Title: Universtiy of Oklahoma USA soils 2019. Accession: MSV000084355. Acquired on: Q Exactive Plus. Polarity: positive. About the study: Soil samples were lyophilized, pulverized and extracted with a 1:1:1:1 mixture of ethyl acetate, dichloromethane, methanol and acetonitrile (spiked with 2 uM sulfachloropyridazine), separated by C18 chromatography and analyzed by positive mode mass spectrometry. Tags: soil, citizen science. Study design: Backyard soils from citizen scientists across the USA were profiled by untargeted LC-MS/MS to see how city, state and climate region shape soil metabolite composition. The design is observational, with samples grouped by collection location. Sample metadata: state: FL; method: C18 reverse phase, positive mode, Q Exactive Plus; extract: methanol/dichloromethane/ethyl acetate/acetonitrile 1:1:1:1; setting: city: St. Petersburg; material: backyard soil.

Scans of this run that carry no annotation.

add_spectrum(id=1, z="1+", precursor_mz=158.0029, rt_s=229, msms={56.9655: 7, 60.9872: 2, 78.9975: 22, 97.0079: 69, 106.9921: 62, 112.0757: 3, 112.1123: 3, 120.0235: 6, 125.0025: 100, 130.0078: 10, 148.0183: 11, 158.0026: 4})

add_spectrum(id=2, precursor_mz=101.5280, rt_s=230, msms={56.9654: 100, 70.0131: 19, 79.0183: 56, 88.0235: 16})

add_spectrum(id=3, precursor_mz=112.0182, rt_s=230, msms={56.9654: 42, 61.0403: 15, 68.0081: 38, 70.9426: 3, 77.0133: 100, 84.0812: 6, 86.0184: 26, 89.0023: 65, 98.0074: 40, 107.0125: 6})

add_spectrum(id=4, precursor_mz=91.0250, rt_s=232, msms={56.9655: 100, 65.0391: 2, 68.0080: 2, 70.0130: 2, 73.0847: 6, 77.0133: 6, 79.0184: 16, 88.0235: 9})

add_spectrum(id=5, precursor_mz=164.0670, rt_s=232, msms={80.9455: 3, 81.9456: 3, 82.0143: 16, 84.9602: 2, 100.0247: 100, 116.9665: 3, 117.9667: 5, 118.0352: 27, 120.1018: 3, 123.0405: 15, 140.0298: 6, 140.9821: 14, 141.0247: 49, 164.0700: 6})

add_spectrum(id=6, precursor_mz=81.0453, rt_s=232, msms={56.9655: 100, 79.0547: 6, 81.0453: 12})

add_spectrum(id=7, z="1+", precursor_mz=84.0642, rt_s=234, msms={56.0502: 100, 67.0548: 3})

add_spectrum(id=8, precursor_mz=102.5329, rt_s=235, msms={56.9655: 100, 70.0131: 12, 79.0184: 44, 88.0235: 20})

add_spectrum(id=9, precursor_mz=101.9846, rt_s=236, msms={56.9655: 100, 70.0131: 12, 79.0183: 48, 88.0235: 24})

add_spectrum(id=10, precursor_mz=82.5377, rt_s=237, msms={55.0550: 93, 56.0501: 25, 56.9655: 100, 71.0299: 15})

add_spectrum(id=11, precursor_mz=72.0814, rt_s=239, msms={53.0392: 1, 55.0187: 1, 55.0550: 40, 57.0580: 11, 72.0813: 100})

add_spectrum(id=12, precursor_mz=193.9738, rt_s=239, msms={58.0658: 24, 107.0494: 18, 135.0440: 100})

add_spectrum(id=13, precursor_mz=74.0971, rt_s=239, msms={56.0502: 35, 57.0342: 13, 57.0705: 4, 70.8993: 1, 70.9187: 1, 74.0970: 100})

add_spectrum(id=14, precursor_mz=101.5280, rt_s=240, msms={56.9655: 100, 70.0131: 18, 79.0183: 51, 88.0235: 16})

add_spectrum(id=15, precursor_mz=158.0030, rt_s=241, msms={56.9654: 4, 78.9976: 24, 97.0079: 70, 106.9922: 56, 112.0758: 3, 112.1125: 3, 115.0468: 2, 120.0236: 5, 125.0026: 100, 130.0080: 8, 148.0184: 10, 158.0028: 2})

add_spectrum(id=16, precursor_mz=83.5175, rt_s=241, msms={55.0551: 15, 56.0501: 100, 79.9808: 11})

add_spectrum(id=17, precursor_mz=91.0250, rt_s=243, msms={56.9655: 100, 65.0394: 2, 73.0847: 7, 77.0135: 8, 79.0183: 15, 88.0235: 3})

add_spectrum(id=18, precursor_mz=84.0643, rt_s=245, msms={56.0502: 100, 69.0578: 3})

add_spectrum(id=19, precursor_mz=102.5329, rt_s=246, msms={56.9655: 100, 70.0132: 11, 79.0183: 55, 88.0235: 21})

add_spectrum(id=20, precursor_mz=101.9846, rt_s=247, msms={56.9655: 100, 70.0131: 14, 79.0183: 54, 88.0235: 25})

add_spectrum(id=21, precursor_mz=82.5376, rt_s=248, msms={55.0549: 100, 56.9654: 75, 71.0296: 69, 75.9274: 15})

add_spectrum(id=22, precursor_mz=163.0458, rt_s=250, msms={56.9656: 3, 80.9455: 14, 84.9601: 5, 98.9561: 4, 105.0339: 3, 116.9664: 22, 117.0696: 5, 122.0191: 7, 138.0340: 8, 139.9820: 38, 140.0297: 100, 145.0648: 5, 163.0458: 56})

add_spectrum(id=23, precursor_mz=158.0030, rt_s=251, msms={56.9655: 5, 78.9975: 20, 97.0079: 69, 106.9921: 57, 112.0758: 3, 112.1120: 4, 120.0237: 5, 125.0025: 100, 130.0079: 9, 148.0184: 11, 158.0028: 3})

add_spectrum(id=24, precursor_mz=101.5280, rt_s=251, msms={56.9655: 100, 70.0131: 19, 79.0183: 55, 88.0235: 17})

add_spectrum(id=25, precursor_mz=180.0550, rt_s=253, msms={54.0346: 6, 56.9655: 100, 97.9917: 29, 116.0021: 14, 139.0181: 3, 156.9743: 3, 159.9919: 2, 170.0121: 3, 174.9848: 19})

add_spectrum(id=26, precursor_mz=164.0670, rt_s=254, msms={81.9455: 2, 82.0142: 19, 84.9600: 3, 100.0247: 100, 102.0921: 3, 117.9662: 3, 118.0351: 20, 118.0655: 2, 123.0405: 18, 140.0298: 9, 140.9821: 8, 141.0247: 35, 141.0501: 5, 164.0695: 3})

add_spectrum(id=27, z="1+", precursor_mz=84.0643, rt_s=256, msms={56.0502: 100, 57.0706: 3, 67.0549: 2})

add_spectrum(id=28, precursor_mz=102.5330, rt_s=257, msms={56.9655: 100, 70.0133: 10, 79.0184: 45, 88.0236: 20})

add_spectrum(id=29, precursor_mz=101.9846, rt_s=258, msms={56.9655: 100, 70.0131: 13, 79.0184: 53, 88.0236: 26})

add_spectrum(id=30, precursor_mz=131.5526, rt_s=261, msms={60.9871: 3, 69.0705: 3, 78.9976: 6, 80.9930: 5, 86.0968: 48, 97.0079: 13, 99.0036: 54, 104.0086: 4, 122.0193: 100})
